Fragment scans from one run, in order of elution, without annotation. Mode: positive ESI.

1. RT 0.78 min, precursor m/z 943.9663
697.9871,100
789.9776,94
418.8596,89
239.0600,86
203.0458,84
713.5168,82
653.0158,81
240.0849,79
239.0877,77
325.0890,77
323.1738,76
557.3700,76
572.9645,76
767.4554,74
639.9166,73
221.0727,71
580.9456,71
365.0950,69

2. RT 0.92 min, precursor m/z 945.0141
726.5156,100
236.0965,77
781.1061,77
575.9963,68
453.0008,64
650.5899,64
692.3676,64
446.8849,62
701.9492,62
403.3188,61
521.9957,59
698.5869,55
592.7718,53
549.3207,52
699.1440,52
282.1328,50
317.1081,48
82.9846,47

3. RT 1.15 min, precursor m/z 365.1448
243.0954,100
363.2614,94
363.1794,82
120.0767,77
216.9529,72
193.0871,69
103.0577,68
172.9673,68
211.1061,68
237.0843,67
340.2260,65
213.0288,64
52.9085,63
94.1104,62
178.7844,62
188.9128,60
204.9772,60
246.0308,60

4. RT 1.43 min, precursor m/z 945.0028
945.0134,100
693.4606,33
232.9901,30
627.5375,27
784.5266,24
726.8470,23
827.9464,23
666.4479,22
832.4899,22
228.0901,22
425.0106,22
661.5034,22
366.3536,21
593.8851,21
327.9886,20
343.1147,20
892.5134,20
221.1850,19

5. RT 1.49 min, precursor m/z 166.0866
103.0541,100
120.0826,33
102.0469,25
100.9331,11
118.0675,11
133.0127,11
121.0899,11
91.0493,9
116.9230,7
104.0586,7
103.9235,6

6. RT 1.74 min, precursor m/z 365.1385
365.1351,100
203.0448,17
363.1736,14
156.0585,13
167.0656,13
191.0122,12
193.0816,12
181.0810,12
307.1507,12
210.9329,12
197.0864,11
213.0550,11
95.0891,11
225.0375,11
303.9375,11
347.1988,11
109.0240,11
119.0505,11

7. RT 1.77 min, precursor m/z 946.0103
943.9872,100
593.9244,11
645.8763,9
612.2603,8
710.1279,8
475.8778,8
937.7213,8
763.3245,8
944.2388,8
945.9999,8
683.5272,7
917.4157,7
295.9002,7
620.9256,7
401.0854,7
481.9918,7
817.9476,7
907.5469,7

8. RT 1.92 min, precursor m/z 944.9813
944.9914,100
576.9319,27
324.1113,27
339.0916,26
702.5286,24
887.4542,24
326.1011,22
786.3726,22
192.0882,22
239.1278,22
550.9996,21
646.3364,21
284.1100,20
325.0965,20
337.1924,20
714.9102,19
933.9985,19
624.8710,18

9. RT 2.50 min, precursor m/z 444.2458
244.1317,100
147.0770,50
130.0518,42
173.1279,23
185.1598,23
227.1042,20
230.1090,19
188.0661,18
70.9262,18
158.0943,15
183.8735,15
207.1606,15
150.0819,15
266.1174,14
96.8557,14
171.0789,14
172.9984,13
198.0979,13

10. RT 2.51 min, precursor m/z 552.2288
188.0726,100
203.1050,44
144.0782,30
136.0738,20
146.0595,18
315.0889,18
159.0817,16
436.0841,15
162.0950,15
379.1407,15
264.1263,14
94.0640,14
206.1116,14
119.0503,14
404.1371,13
49.9694,13
207.1148,13
126.0920,13

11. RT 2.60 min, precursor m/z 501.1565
501.1513,100
165.0802,30
137.0552,28
181.0952,28
499.1607,25
183.1521,23
492.0044,22
499.1721,19
115.1429,19
299.1463,18
68.9028,18
155.1181,18
298.1340,17
270.0953,17
328.1432,17
122.0390,16
218.0827,16
467.1165,16

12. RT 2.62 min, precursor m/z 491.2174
229.1537,100
182.0474,53
171.0776,44
216.1171,42
409.2088,37
297.1088,36
165.1060,33
181.0509,33
297.1705,31
179.0743,30
191.0753,29
263.0716,25
225.1150,24
183.1498,23
182.0903,23
225.0892,22
205.0911,21
70.0831,21

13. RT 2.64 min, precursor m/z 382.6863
244.1666,100
217.1322,77
215.1393,68
196.0612,42
195.0763,39
259.0815,37
127.0878,31
286.1737,29
130.0826,29
155.0794,29
167.0791,28
178.0508,28
277.0812,26
183.0953,25
223.0972,25
226.1522,24
341.6756,22
254.1494,21

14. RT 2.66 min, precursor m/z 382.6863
215.1367,100
244.1635,99
167.0832,61
195.0763,46
147.1159,43
178.0488,41
223.0940,40
223.0905,38
224.0939,36
217.1332,36
196.0644,33
259.0820,30
213.0822,26
226.1560,26
127.0870,26
272.1580,25
264.1338,24
185.0706,24

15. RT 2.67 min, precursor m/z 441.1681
441.1706,100
149.0606,22
248.0683,22
225.1071,22
439.2186,19
201.0869,17
241.1436,16
274.1668,16
173.1057,16
208.1119,16
240.1002,15
242.1411,15
112.9936,15
222.9273,15
223.1232,15
160.0555,15
145.0300,14
183.0661,14

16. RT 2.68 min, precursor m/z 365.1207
167.0727,100
365.1184,51
181.0706,22
124.0516,21
123.0437,18
139.0468,17
168.0644,16
109.0406,15
199.0622,14
281.0951,14
287.0235,14
174.9633,14
156.0859,14
170.0716,14
144.0791,14
152.0514,14
153.0941,14
194.0666,14

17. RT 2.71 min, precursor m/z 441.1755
441.1739,100
366.1317,21
241.1366,19
181.0452,13
311.0580,11
152.0557,10
120.0791,10
136.0410,10
165.0859,10
151.0716,10
221.0851,10
284.1172,10
419.1903,10
180.1379,9
231.0875,9
119.0507,9
201.1268,9
291.1043,9

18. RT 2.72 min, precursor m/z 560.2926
217.1170,100
231.0980,76
203.0998,37
168.0641,33
185.0910,26
209.0881,25
157.0589,24
241.1373,24
140.0677,24
144.0828,24
158.0837,24
141.1039,22
245.0793,22
167.0728,21
365.1144,21
137.0550,20
153.0462,20
170.0770,19

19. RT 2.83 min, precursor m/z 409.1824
409.1797,100
230.1414,21
407.1757,19
125.0514,17
149.0542,17
151.0419,17
224.1253,16
123.0450,16
162.0736,16
278.1584,16
124.0357,15
195.1202,15
124.0594,15
223.0990,15
238.0709,15
241.0994,15
233.1174,15
162.1023,14

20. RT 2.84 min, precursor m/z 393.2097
393.2046,100
167.0748,16
225.0490,16
179.0589,14
151.0376,14
239.0546,12
115.0427,11
233.9652,10
246.1084,10
362.2015,10
153.0591,10
148.9911,10
229.0651,10
275.1026,10
95.0482,10
195.9209,10
152.0504,10
192.9072,10

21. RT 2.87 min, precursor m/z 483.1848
483.1835,100
137.0598,12
265.1331,9
481.2581,9
267.1571,8
155.0846,8
265.0863,7
315.1224,7
225.1293,7
233.0111,7
122.0353,6
297.1356,6
229.1512,5
193.0702,5
182.0639,5
283.1338,5
351.1396,5
227.1209,5

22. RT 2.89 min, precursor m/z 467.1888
467.1888,100
279.1175,70
267.1584,39
283.1483,38
149.0566,27
281.1315,26
123.0471,25
154.0847,24
195.0688,24
140.0482,22
177.0500,20
211.1433,20
248.1496,19
280.1206,18
209.0792,18
151.0808,16
175.0470,16
189.0558,16

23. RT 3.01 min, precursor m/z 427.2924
215.1393,100
184.0730,88
104.1090,45
125.0013,42
98.9835,28
425.2025,24
146.0612,17
216.1479,16
425.1658,16
107.0490,16
150.0345,15
234.9859,15
133.0633,13
207.1180,12
410.2049,12
185.1688,12
267.1117,12
229.0465,12

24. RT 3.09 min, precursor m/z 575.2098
110.0705,100
167.0738,83
183.1507,79
178.1346,78
223.1515,71
251.1538,57
573.1641,56
417.1603,53
173.0603,49
326.2159,48
123.0394,47
359.1617,47
211.1460,47
181.0489,45
272.0637,45
267.1159,44
297.0811,42
387.1407,41

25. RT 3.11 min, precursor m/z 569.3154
569.3146,100
293.1358,9
151.0395,7
167.0681,7
181.0780,7
329.1617,7
135.0784,7
313.0724,7
181.0493,6
267.1578,6
260.1696,6
137.0582,6
365.1327,6
198.2071,6
268.0380,5
167.1151,5
552.2598,5
205.0487,5

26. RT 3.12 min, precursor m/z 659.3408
245.1148,100
657.3660,77
392.1883,29
489.2266,28
183.0705,22
217.1308,22
220.1152,21
283.1553,20
325.0975,20
343.1010,20
246.1222,19
659.3378,19
190.0978,19
167.0697,18
207.0541,18
209.1286,18
151.0385,17
181.0525,17

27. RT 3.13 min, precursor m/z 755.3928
229.1544,100
212.1029,63
440.2519,41
326.1643,22
167.0831,21
316.1509,18
482.2141,12
309.1493,12
441.2450,12
139.0908,12
423.2289,11
527.2510,11
414.2196,11
505.1516,11
413.2093,10
268.1460,10
386.0946,10
203.0644,10

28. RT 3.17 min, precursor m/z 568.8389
230.1136,100
213.0871,25
468.2420,20
205.0446,20
226.1162,17
307.1509,16
231.1181,10
181.0468,10
469.2585,9
129.1026,8
329.1511,8
227.1221,7
409.2114,7
323.1444,7
329.1895,7
454.2906,6
325.1995,6
339.2014,6

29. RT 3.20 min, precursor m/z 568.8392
230.1150,100
226.1205,21
468.2480,20
307.1476,18
267.1554,18
213.0854,17
323.1557,14
329.1545,13
567.3135,13
231.1137,12
339.2072,11
265.1389,10
227.1142,10
291.1719,10
567.2676,9
268.1605,9
342.1902,9
232.1172,8

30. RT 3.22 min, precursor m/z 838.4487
838.4443,100
183.1510,91
337.2225,80
365.2257,69
594.3280,61
252.1360,52
230.1142,44
155.0818,40
151.0361,38
595.3224,37
369.2262,36
217.1349,36
181.0496,32
609.3396,27
240.1661,24
678.3943,23
610.3416,22
133.0724,22

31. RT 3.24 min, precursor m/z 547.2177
547.2154,100
267.1576,57
307.1597,25
181.1159,19
91.0532,17
200.1397,17
260.1401,16
137.0600,16
309.1689,16
337.0614,16
305.1372,15
273.0852,15
545.1664,13
119.0832,13
131.0866,12
199.0876,12
50.0554,12
122.0398,12

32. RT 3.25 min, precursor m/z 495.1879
181.0496,100
267.1573,29
163.0764,25
167.0702,12
131.0506,11
182.0550,9
268.1576,9
155.0672,9
149.0602,9
140.0470,8
283.1192,7
251.1240,6
223.0901,6
161.0659,6
183.0665,6
301.1144,6
121.0632,6
153.0588,6

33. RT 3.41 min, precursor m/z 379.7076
248.1387,100
217.1311,40
245.1301,36
229.1229,25
227.1039,24
120.0834,22
171.1116,16
249.1379,15
344.1748,15
268.1651,15
247.1272,14
229.1543,14
377.1956,14
150.0674,13
169.1351,13
245.1648,12
361.1654,12
169.0953,12

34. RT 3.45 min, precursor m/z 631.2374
631.2351,100
151.0383,6
107.0564,4
137.0588,4
181.0515,4
343.1539,4
169.1369,3
406.1834,3
217.1248,3
341.1520,3
167.0720,3
183.1546,3
121.0583,3
140.0499,3
441.1409,3
227.1133,3
324.1104,3
219.1585,3

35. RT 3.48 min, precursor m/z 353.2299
353.2322,100
351.2153,46
351.1735,45
335.2197,34
107.0500,30
297.0816,22
106.0620,21
294.1462,20
145.0997,19
161.0283,19
168.0794,19
229.0519,19
252.0526,19
123.0807,19
206.0749,19
98.9738,18
189.0277,18
277.1418,18

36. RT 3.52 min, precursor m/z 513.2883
245.1145,100
171.1512,32
342.1808,30
455.2603,25
217.1376,22
472.2921,19
120.0832,19
425.2109,15
181.0487,13
148.0575,12
167.1172,12
246.1156,12
511.1382,12
242.1534,12
214.1386,11
121.0848,11
269.1384,10
137.0619,10

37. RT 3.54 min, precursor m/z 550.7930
549.1590,100
230.1118,48
231.1226,19
183.1491,18
337.2238,17
360.1980,17
235.1427,17
365.2188,16
337.1927,15
133.0614,15
337.1103,14
137.0581,14
284.1064,13
355.1522,12
295.1889,12
116.0709,11
366.2220,11
181.0442,11

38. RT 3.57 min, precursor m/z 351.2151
351.2146,100
349.1853,14
333.1984,14
167.1227,13
315.1432,10
232.1712,10
308.9808,10
113.0001,9
119.0872,8
107.0459,8
144.9965,8
146.0783,8
212.0921,8
111.0030,8
268.8426,8
281.1878,8
70.0381,8
107.0829,8

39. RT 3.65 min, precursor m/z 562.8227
342.1841,100
171.1492,98
344.1834,88
227.1017,85
455.2630,84
245.1277,60
199.1090,60
229.1178,56
486.2690,42
199.1437,40
456.2675,38
217.1332,33
120.0791,32
247.1322,32
326.1749,32
555.3336,31
472.2889,30
358.2093,28

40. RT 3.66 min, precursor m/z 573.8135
474.7456,100
475.2488,49
426.2142,37
171.1470,26
475.7436,23
426.7142,20
184.0753,18
199.1431,14
195.1218,14
301.1014,11
342.1780,10
217.1340,10
207.0897,9
273.1144,9
345.1420,9
425.2170,8
383.1504,8
181.0518,8

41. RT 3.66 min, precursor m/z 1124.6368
926.4992,100
927.5051,67
342.1824,57
583.3254,56
1124.6389,48
455.2590,46
781.4587,36
427.2711,27
472.2823,26
245.1265,25
584.3301,25
555.3262,23
344.1819,22
120.0812,21
343.1790,18
928.5000,18
782.4706,16
217.1296,16

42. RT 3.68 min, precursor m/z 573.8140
474.7438,100
475.2429,52
171.1484,44
426.2186,32
475.7448,31
177.0606,23
184.0719,19
199.1477,17
427.2301,16
185.0805,15
425.2005,13
366.1372,12
172.1517,12
265.1460,11
305.1345,11
291.1602,11
317.1084,11
161.0597,11

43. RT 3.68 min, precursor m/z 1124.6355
926.4984,100
583.3273,52
781.4620,48
927.5073,48
455.2698,44
1124.6349,41
344.1806,37
342.1772,34
245.1278,30
195.1132,28
358.2172,26
584.3318,25
428.2732,23
427.2746,22
555.3430,22
782.4790,18
928.5076,18
472.2912,18

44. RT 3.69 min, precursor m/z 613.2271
167.0698,100
173.0610,35
168.0770,30
115.0521,26
184.0715,26
191.0752,25
181.0507,24
351.1845,21
147.0610,21
190.0694,17
349.2025,16
205.0878,16
179.0826,15
201.0508,15
201.1226,15
261.1945,14
357.1324,14
283.1059,14

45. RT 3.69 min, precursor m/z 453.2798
453.2833,100
451.2658,75
435.2809,16
209.1177,14
437.1315,11
123.0433,11
433.2476,10
239.1282,10
177.0548,9
119.0493,9
267.1329,9
335.1811,8
393.2148,8
197.0978,8
185.0873,7
279.0554,7
122.8601,7
163.0737,7

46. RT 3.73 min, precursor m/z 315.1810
107.0504,100
315.1777,32
146.0796,16
115.0563,14
149.0634,13
108.0521,13
105.0305,12
187.1118,11
307.1174,10
132.0576,10
262.8386,10
175.1103,9
189.9855,9
297.2560,9
233.1487,9
266.0787,9
121.0920,9
128.0600,9

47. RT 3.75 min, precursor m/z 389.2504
389.2503,100
167.0710,14
205.1320,13
163.0733,13
149.0717,12
123.0473,11
210.0931,10
107.0480,9
167.0971,8
161.0595,8
147.0558,8
153.0661,8
319.1115,8
237.1392,7
249.1517,7
181.0511,7
95.9031,7
232.1440,7

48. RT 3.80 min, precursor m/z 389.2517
389.2516,100
247.0754,5
387.2344,5
373.1928,5
240.0726,4
167.0717,4
189.0884,4
218.0816,4
181.0656,4
333.1643,4
174.0681,3
237.1051,3
158.0653,3
249.1072,3
250.0499,3
129.0790,3
157.0757,3
245.0611,3

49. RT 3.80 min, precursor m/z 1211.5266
617.2555,100
618.2576,46
619.2620,14

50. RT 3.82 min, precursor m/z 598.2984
184.0732,100
595.3478,33
167.0718,31
596.3513,30
124.9994,29
161.0606,21
131.0512,21
185.0697,21
107.0467,20
135.0779,19
153.0558,17
123.0458,17
191.0940,16
481.2812,16
283.1187,15
307.1888,15
143.0871,14
121.0669,13

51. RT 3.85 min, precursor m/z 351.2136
351.2140,100
349.1968,13
333.2076,11
235.1009,5
225.1354,4
305.7489,4
137.8952,4
167.0738,4
178.0191,4
177.0256,4
140.9332,4
201.1657,4
172.9486,4
207.1089,4
55.9433,4
138.9995,4
187.1250,4
290.0964,4

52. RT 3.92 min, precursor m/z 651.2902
337.1417,100
338.1451,16
184.0725,15
334.1401,9
339.1497,8
129.0686,8
119.0868,7
151.0783,6
467.1722,6
189.0901,6
633.3582,6
235.1309,5
335.2119,5
151.0379,5
649.2889,5
456.1331,5
649.2253,5
112.0847,5

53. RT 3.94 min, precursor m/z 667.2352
667.2371,100
440.1449,39
151.0372,29
121.0985,26
665.3404,25
367.2180,21
351.2248,18
181.0499,18
109.0238,17
441.1485,17
201.0465,17
271.1658,17
249.1082,16
296.1188,16
665.3721,16
323.2053,16
367.1758,16
603.1666,16

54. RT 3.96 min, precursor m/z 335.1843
335.1847,100
167.0708,15
137.0602,15
268.9672,12
303.9238,12
237.1213,11
188.9512,11
93.9678,10
95.0872,10
173.1087,10
96.0202,10
201.0733,10
143.0889,10
153.0723,10
190.8708,10
229.2060,10
189.0961,10
194.0999,10

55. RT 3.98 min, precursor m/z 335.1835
335.1811,100
333.2899,21
167.0697,15
107.0738,13
260.2025,13
200.8587,11
232.2065,11
128.0849,9
133.0561,9
110.0499,9
159.1211,9
140.0920,9
233.0991,9
195.0703,8
181.0572,8
198.0757,8
207.0088,8
256.1252,8

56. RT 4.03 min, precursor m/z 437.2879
437.2851,100
435.2637,25
251.1618,19
265.0991,17
377.2361,10
209.0762,10
283.1176,9
420.2184,9
225.1140,8
136.0518,8
419.2680,8
224.0681,7
148.0529,7
385.9884,7
250.0633,7
417.2209,7
96.0177,7
206.9597,7

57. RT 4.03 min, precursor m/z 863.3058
863.3011,100
205.0458,70
637.2224,31
232.0654,29
151.0741,29
453.1480,29
439.1186,28
299.0919,26
429.1468,25
169.0816,21
175.0372,21
416.1562,20
123.0789,20
129.0683,19
105.0725,19
440.1522,18
187.1493,17
211.1419,17

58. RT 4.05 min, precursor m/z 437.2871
437.2873,100
435.2417,33
251.1663,20
419.2872,16
321.1703,14
377.2264,12
417.2584,12
420.2886,11
254.1649,10
152.1481,9
275.0494,9
162.0721,9
379.1982,9
402.3875,9
100.0458,9
279.1519,9
293.0161,9
234.1596,8

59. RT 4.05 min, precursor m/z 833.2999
833.3013,100
175.0354,96
205.0494,34
175.1204,32
429.1480,31
831.2789,28
453.1535,27
129.0756,26
427.2719,22
167.0708,21
107.0860,19
371.0999,19
435.2646,18
173.1299,18
179.0718,18
289.1825,17
425.1351,17
131.0822,17

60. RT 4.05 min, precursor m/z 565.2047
167.0690,100
131.0478,46
563.3474,44
184.0740,42
323.0905,40
137.0579,37
181.0473,32
191.0750,31
153.0544,30
337.1069,28
367.1181,27
355.1226,27
133.0300,26
370.1375,25
312.0901,25
329.0973,24
145.0602,24
335.1649,24

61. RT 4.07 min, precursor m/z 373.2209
373.2194,100
191.0739,12
299.0960,10
204.1719,9
193.0645,9
119.0852,9
154.0427,9
105.0616,9
162.0640,9
216.0223,9
249.1214,9
229.1571,8
121.0568,8
246.1488,8
249.0837,8
310.0965,8
144.0712,8
210.0668,8

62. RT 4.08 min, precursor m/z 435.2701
435.2726,100
433.2579,28
433.2143,21
433.2246,21
319.1461,18
105.0692,18
417.2533,16
207.1225,15
419.2775,13
263.1201,12
173.0663,11
420.2763,11
167.0702,11
177.0529,10
275.2079,10
377.2254,10
251.1297,10
116.0686,9

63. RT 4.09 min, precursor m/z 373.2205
373.2219,100
223.9766,8
217.1434,8
299.0999,8
234.1449,7
371.2338,7
313.2112,6
253.0382,6
97.0614,6
125.1004,6
164.9680,5
247.9870,5
273.0520,5
119.0873,5
179.0236,5
211.0135,5
231.0426,5
136.1057,5

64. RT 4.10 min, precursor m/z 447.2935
447.2934,100
335.1820,22
261.1102,21
167.0678,16
445.2693,14
105.0688,11
377.1960,11
177.0981,9
391.1716,9
265.0807,8
120.0266,8
192.0164,8
262.1396,8
76.9225,7
177.1185,7
173.0559,7
267.1664,7
310.1461,7

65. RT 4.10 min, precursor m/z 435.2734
435.2673,100
433.2465,42
419.2679,20
143.0874,16
377.2356,16
237.1090,14
417.2493,14
125.0671,13
133.0699,13
251.1643,12
365.2356,11
418.2453,10
217.0145,10
335.1829,10
291.1511,10
249.1451,10
147.1016,9
188.0337,9

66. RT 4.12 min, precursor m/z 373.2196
373.2207,100
177.0473,10
203.1538,10
133.9922,9
194.1137,9
191.1469,9
255.1314,9
250.0538,9
293.0905,9
201.1832,9
313.1977,9
179.9963,9
255.1668,9
276.1728,9
323.1063,9
106.0773,9
137.9820,9
144.0907,9

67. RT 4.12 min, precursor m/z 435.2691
435.2719,100
433.2122,16
417.2630,14
177.0605,12
433.2623,11
253.1730,10
191.1002,10
251.1252,10
245.0184,10
283.1525,9
217.1416,9
419.2848,9
321.1221,9
145.1261,9
139.1219,8
244.1290,8
379.2228,8
124.0531,8

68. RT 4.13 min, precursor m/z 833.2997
833.3010,100
205.0447,62
175.0356,59
831.2788,38
131.0875,31
181.0509,26
191.0666,25
135.0778,25
173.1027,25
247.1323,23
206.0484,23
323.1898,23
167.0739,22
198.1207,22
117.0742,22
453.1434,21
184.0841,21
123.0457,20

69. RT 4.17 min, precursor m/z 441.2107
261.1089,100
441.2115,40
122.0698,21
253.1045,20
167.0688,19
261.0632,19
149.0956,18
137.0677,17
250.1396,16
409.0569,16
439.2773,16
213.0431,16
116.0023,15
121.1029,15
151.0844,14
72.9925,14
143.1112,14
220.0774,14

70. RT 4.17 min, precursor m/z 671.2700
671.2655,100
181.0444,19
153.0634,15
177.0980,13
175.0774,13
611.2714,12
321.1714,11
169.0992,11
261.1153,11
611.2398,11
131.0831,10
181.0754,10
299.1628,10
324.1662,9
435.2086,9
275.1753,9
118.0393,9
227.1361,9

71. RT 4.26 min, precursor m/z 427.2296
427.2266,100
425.2577,28
261.1123,21
267.1334,20
175.0355,18
267.0652,17
193.0702,12
163.0401,12
177.1234,12
181.1125,12
293.9394,12
105.0758,12
157.0907,12
214.1384,12
148.0701,11
367.0464,11
179.0772,11
138.0610,11

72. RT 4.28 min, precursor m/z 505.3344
505.3329,100
261.1138,23
503.2952,14
265.1422,13
267.1584,9
263.1095,8
167.0708,7
265.1824,7
249.1447,7
187.0772,7
424.1243,6
135.0471,6
217.1251,6
267.1088,6
204.0608,6
165.0377,6
445.9796,6
252.1398,6

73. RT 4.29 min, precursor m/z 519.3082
519.3157,100
517.2739,35
517.3268,35
261.1079,28
461.2821,26
305.0756,25
263.1263,24
503.3059,24
433.2651,24
363.2120,23
345.1830,22
123.0446,22
109.1004,21
203.0763,20
176.0847,20
463.2594,20
48.9067,19
248.8135,19

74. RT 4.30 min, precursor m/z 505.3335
505.3338,100
267.1542,10
261.1060,8
485.2658,5
304.0857,4
181.0570,4
255.0978,4
279.1607,4
462.2339,3
117.0711,3
133.0215,3
336.1334,3
97.0005,3
224.1012,3
268.0507,3
211.0738,3
240.8707,3
181.0232,3

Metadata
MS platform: maXis
Study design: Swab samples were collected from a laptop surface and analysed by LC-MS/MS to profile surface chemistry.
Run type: blank
Title: laptop v3
Keywords: Laptop
Accession: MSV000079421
